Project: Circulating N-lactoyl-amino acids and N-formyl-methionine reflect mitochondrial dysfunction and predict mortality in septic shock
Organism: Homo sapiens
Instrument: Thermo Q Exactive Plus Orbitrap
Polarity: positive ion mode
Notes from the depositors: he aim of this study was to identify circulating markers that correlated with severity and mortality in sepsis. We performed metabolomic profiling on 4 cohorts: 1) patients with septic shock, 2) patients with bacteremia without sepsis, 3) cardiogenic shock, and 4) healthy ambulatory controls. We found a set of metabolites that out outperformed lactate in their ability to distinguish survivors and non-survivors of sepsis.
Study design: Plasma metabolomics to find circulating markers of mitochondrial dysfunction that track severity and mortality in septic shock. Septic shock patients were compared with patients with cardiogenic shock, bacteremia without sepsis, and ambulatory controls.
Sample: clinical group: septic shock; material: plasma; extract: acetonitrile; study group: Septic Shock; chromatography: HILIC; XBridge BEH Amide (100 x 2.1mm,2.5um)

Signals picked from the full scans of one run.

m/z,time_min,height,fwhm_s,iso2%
87.044,5.16,8.0e5,7,-
123.055,5.16,7.4e5,7,-
150.077,5.16,6.6e5,7,-
115.087,5.16,6.3e5,9,-
123.044,5.16,5.9e5,13,-
264.570,5.16,5.5e5,8,-
340.113,5.16,5.1e5,7,-
777.860,5.16,4.8e5,9,-
454.600,5.16,4.8e5,7,-
271.578,5.16,4.4e5,5,-
331.128,5.16,3.7e5,7,-
119.049,5.16,3.6e5,12,-
221.113,5.16,3.0e5,6,-
186.076,5.16,2.9e5,7,-
146.081,5.16,2.9e5,27,-
203.044,5.16,2.9e5,10,-
101.006,5.16,2.6e5,6,-
148.047,5.16,2.5e5,7,-
88.039,5.16,2.4e5,9,-
209.062,5.16,2.3e5,7,-
105.066,5.16,2.3e5,7,-
242.575,5.16,2.2e5,6,-
504.095,5.16,1.9e5,5,-
158.045,5.16,1.7e5,5,-
184.072,5.16,1.6e5,7,-
203.114,5.16,1.6e5,6,-
82.052,5.16,1.5e5,15,-
586.358,5.16,1.5e5,6,-
220.118,5.16,1.4e5,6,-
82.945,5.16,1.3e5,6,-
642.320,5.16,1.3e5,7,-
116.107,5.16,1.1e5,25,-
162.089,5.16,9.8e4,5,-
477.186,5.16,9.4e4,10,-
607.310,5.16,9.3e4,9,-
542.147,5.16,8.9e4,6,-
150.058,5.17,1.1e6,9,-
172.071,5.17,9.0e5,10,-
794.887,5.17,8.7e5,10,-
156.077,5.17,6.6e5,15,-
211.077,5.17,4.3e5,12,-
89.042,5.17,4.2e5,8,-
225.046,5.17,4.2e5,13,-
97.028,5.17,4.1e5,7,-
175.071,5.17,3.4e5,7,-
477.150,5.17,2.8e5,7,-
201.044,5.17,2.8e5,7,-
184.133,5.17,2.7e5,6,-
127.039,5.17,2.7e5,9,-
249.067,5.17,2.4e5,5,-
438.587,5.17,2.3e5,6,-
163.060,5.17,2.3e5,9,-
238.074,5.17,2.2e5,5,-
246.145,5.17,2.2e5,5,-
209.083,5.17,2.0e5,8,-
593.148,5.17,1.9e5,5,-
209.081,5.17,1.4e5,7,-
104.053,5.17,1.4e5,9,-
623.306,5.17,1.4e5,10,-
125.004,5.17,1.3e5,6,-
294.100,5.17,1.3e5,6,-
303.134,5.17,1.1e5,7,-
87.055,5.17,1.0e5,27,-
95.024,5.17,1.0e5,10,-
107.049,5.17,6.7e4,16,-
269.074,5.19,1.2e6,7,-
174.112,5.19,5.8e5,8,-
254.088,5.19,5.3e5,6,-
317.056,5.19,4.8e5,13,-
194.117,5.19,4.6e5,25,-
242.067,5.19,4.0e5,10,-
248.090,5.19,3.8e5,8,-
151.070,5.19,3.5e5,7,-
393.128,5.19,3.2e5,7,-
168.096,5.19,3.2e5,12,-
126.012,5.19,3.1e5,6,-
205.097,5.19,2.8e5,12,-
91.054,5.19,2.6e5,16,-
80.948,5.19,2.5e5,8,-
209.064,5.19,2.4e5,6,-
188.070,5.19,2.3e5,13,-
390.248,5.19,2.1e5,5,-
102.045,5.19,2.1e5,7,-
315.082,5.19,2.0e5,5,-
301.118,5.19,1.9e5,9,-
239.106,5.19,1.8e5,7,-
326.074,5.19,1.8e5,5,-
213.123,5.19,1.6e5,12,-
157.054,5.19,1.6e5,10,-
96.044,5.19,1.6e5,29,-
339.037,5.19,1.6e5,6,-
209.092,5.19,1.5e5,14,-
390.105,5.19,1.5e5,13,-
365.105,5.19,1.5e5,7,-
624.290,5.19,1.5e5,5,-
95.049,5.19,1.5e5,10,-
194.048,5.19,1.4e5,9,-
203.103,5.19,1.3e5,10,-
195.038,5.19,1.3e5,5,-
258.118,5.19,1.3e5,8,-
